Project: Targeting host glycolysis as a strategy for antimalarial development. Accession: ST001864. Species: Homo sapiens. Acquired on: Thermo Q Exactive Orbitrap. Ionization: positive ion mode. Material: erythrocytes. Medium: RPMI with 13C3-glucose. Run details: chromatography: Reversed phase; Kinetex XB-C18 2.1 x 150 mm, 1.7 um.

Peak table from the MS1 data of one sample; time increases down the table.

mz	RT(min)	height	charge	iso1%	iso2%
244.957	0.84	1.0e5	-	-	-
236.957	0.84	9.5e4	-	-	-
138.995	0.84	9.2e4	-	-	-
143.034	0.84	8.9e4	-	-	-
216.936	0.84	8.6e4	-	-	-
143.981	0.84	8.4e4	-	-	-
160.097	0.84	8.1e4	-	-	-
117.070	0.84	6.3e4	-	-	-
168.962	0.85	7.4e4	-	-	-
97.515	0.86	3.7e5	-	-	-
156.966	0.86	3.7e5	-	-	-
241.884	0.86	3.3e5	-	-	-
276.897	0.86	3.0e5	-	-	-
287.889	0.86	2.9e5	-	-	-
98.962	0.86	2.9e5	-	-	-
259.894	0.86	2.5e5	-	-	-
282.910	0.86	1.9e5	-	-	-
108.518	0.86	1.9e5	-	-	-
173.985	0.86	1.8e5	-	-	-
101.509	0.86	1.7e5	-	-	-
88.005	0.86	1.5e5	-	-	-
98.072	0.86	9.9e4	-	-	-
113.968	0.86	9.2e4	-	-	-
109.516	0.86	8.6e4	-	-	-
132.977	0.86	8.4e4	-	-	-
248.901	0.86	8.4e4	-	-	-
134.956	0.86	8.3e4	-	-	-
208.954	0.86	7.3e4	-	-	-
126.956	0.87	2.1e5	-	-	-
100.015	0.87	1.9e5	-	-	-
258.887	0.87	1.4e5	-	-	-
146.981	0.87	1.1e5	-	-	-
317.105	0.87	1.1e5	-	-	-
170.985	0.87	9.9e4	-	-	-
129.952	0.87	9.3e4	-	-	-
120.965	0.87	9.0e4	-	-	-
124.087	0.87	7.7e4	-	-	-
88.113	0.87	6.0e4	-	-	-
202.988	0.92	1.2e5	-	-	-
201.008	0.95	2.5e5	-	-	-
